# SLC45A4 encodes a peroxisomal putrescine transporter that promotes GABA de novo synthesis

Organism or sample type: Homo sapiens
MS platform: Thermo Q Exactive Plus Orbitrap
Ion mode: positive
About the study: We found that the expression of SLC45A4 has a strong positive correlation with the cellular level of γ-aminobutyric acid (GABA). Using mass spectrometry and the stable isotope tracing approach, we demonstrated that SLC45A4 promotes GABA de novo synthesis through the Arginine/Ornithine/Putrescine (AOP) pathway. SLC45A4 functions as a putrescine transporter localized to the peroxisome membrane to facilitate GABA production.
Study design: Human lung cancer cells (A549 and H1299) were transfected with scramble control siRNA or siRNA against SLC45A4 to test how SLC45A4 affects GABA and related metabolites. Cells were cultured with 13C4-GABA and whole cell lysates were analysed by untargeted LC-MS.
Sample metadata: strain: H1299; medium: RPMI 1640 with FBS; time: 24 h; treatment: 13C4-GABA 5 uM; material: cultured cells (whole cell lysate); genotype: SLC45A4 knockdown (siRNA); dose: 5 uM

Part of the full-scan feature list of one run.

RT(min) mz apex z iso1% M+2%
4.00 206.992 2.7e5 - - -
4.00 206.027 1.4e5 - - -
4.01 315.963 3.5e4 - - -
4.01 295.158 3.8e4 - - -
4.01 239.977 3.7e4 - - -
4.02 223.058 8.2e4 - - -
4.02 205.993 4.9e4 - - -
4.02 279.969 4.9e4 - - -
4.02 228.159 3.2e4 - - -
4.02 154.005 1.1e5 - - -
4.02 260.044 4.5e4 - - -
4.02 126.022 3.8e4 - - -
4.02 141.983 3.3e4 - - -
4.03 323.039 1.1e5 1 24 -
4.03 282.013 9.5e4 - - -
4.03 256.964 6.5e4 - - -
4.03 169.105 4.6e4 - - -
4.03 440.002 3.1e4 - - -
4.04 206.077 2.3e5 - - -
4.04 339.017 2.0e5 1 16 -
4.04 281.029 9.1e4 - - -
4.04 225.072 2.0e5 1 12 -
4.04 208.990 1.7e5 - - -
4.04 203.995 9.1e4 - - -
4.04 299.970 8.5e4 - - -
4.04 97.992 4.8e4 - - -
4.04 205.998 4.0e4 - - -
4.04 209.052 3.9e4 - - -
4.04 325.019 3.6e4 - - -
4.05 338.967 1.5e5 1 16 -
4.05 142.035 1.3e5 - - -
4.05 255.980 1.0e5 - - -
4.05 538.880 6.7e4 - - -
4.05 340.996 6.6e4 - - -
4.05 379.993 5.3e4 - - -
4.05 168.052 4.2e4 - - -
4.05 579.907 3.8e4 - - -
4.05 167.964 3.6e4 - - -
4.06 124.024 2.4e5 - - -
4.06 182.026 1.0e5 - - -
4.06 214.987 9.1e4 - - -
4.06 569.936 7.2e4 - - -
4.06 576.909 3.8e4 - - -
4.06 189.018 3.6e4 - - -
4.06 556.908 3.5e4 - - -
4.06 202.013 3.1e4 - - -
4.06 225.029 1.6e5 - - -
4.06 240.002 4.2e4 - - -
4.06 207.992 4.0e4 - - -
4.06 142.976 3.5e4 - - -
4.06 239.926 3.1e4 - - -
4.07 322.989 4.2e4 - - -
4.07 341.991 3.8e4 - - -
4.07 297.007 6.8e4 - - -
4.08 168.025 4.1e4 - - -
4.09 239.018 7.4e4 - - -
4.09 396.932 3.7e4 - - -
4.11 282.894 3.2e4 - - -
4.12 213.970 3.2e4 - - -
4.13 238.937 4.3e4 - - -
4.15 540.889 7.7e4 - - -
4.17 420.970 3.3e4 - - -
4.18 265.955 4.1e4 - - -
4.19 262.164 4.4e4 - - -
4.20 88.051 6.2e4 - - -
4.21 166.667 2.4e5 - - -
4.24 167.169 5.2e4 - - -
4.25 557.915 3.9e4 - - -
4.26 416.373 9.8e4 - - -
4.26 121.124 5.6e4 - - -
4.26 410.040 3.3e4 - - -
4.26 271.096 9.6e4 - - -
4.26 112.051 5.8e4 - - -
4.27 244.092 8.7e4 - - -
4.27 230.070 3.7e4 - - -
4.28 133.105 2.7e5 1 7 -
4.28 313.835 8.5e4 - - -
4.28 334.054 3.9e4 - - -
4.29 236.074 3.4e4 - - -
4.30 293.078 8.1e4 - - -
4.30 255.118 5.1e4 - - -
4.31 384.207 5.2e4 - - -
4.32 322.185 2.4e5 - - -
4.32 306.263 4.0e4 - - -
4.36 313.333 1.8e5 - - -
4.37 323.189 4.1e4 - - -
4.37 401.206 3.2e4 - - -
4.39 129.102 1.1e5 - - -
4.39 383.203 2.5e5 - - -
4.39 320.896 3.2e4 - - -
4.41 320.341 7.7e4 - - -
4.41 293.195 5.0e4 - - -
4.41 365.135 6.5e4 - - -
4.42 337.104 7.3e4 - - -
4.42 299.109 5.5e4 - - -
4.43 279.919 9.1e4 - - -
4.43 320.843 3.3e4 - - -
4.44 102.128 1.5e5 - - -
4.44 142.122 3.2e4 - - -
4.45 247.154 3.1e4 - - -
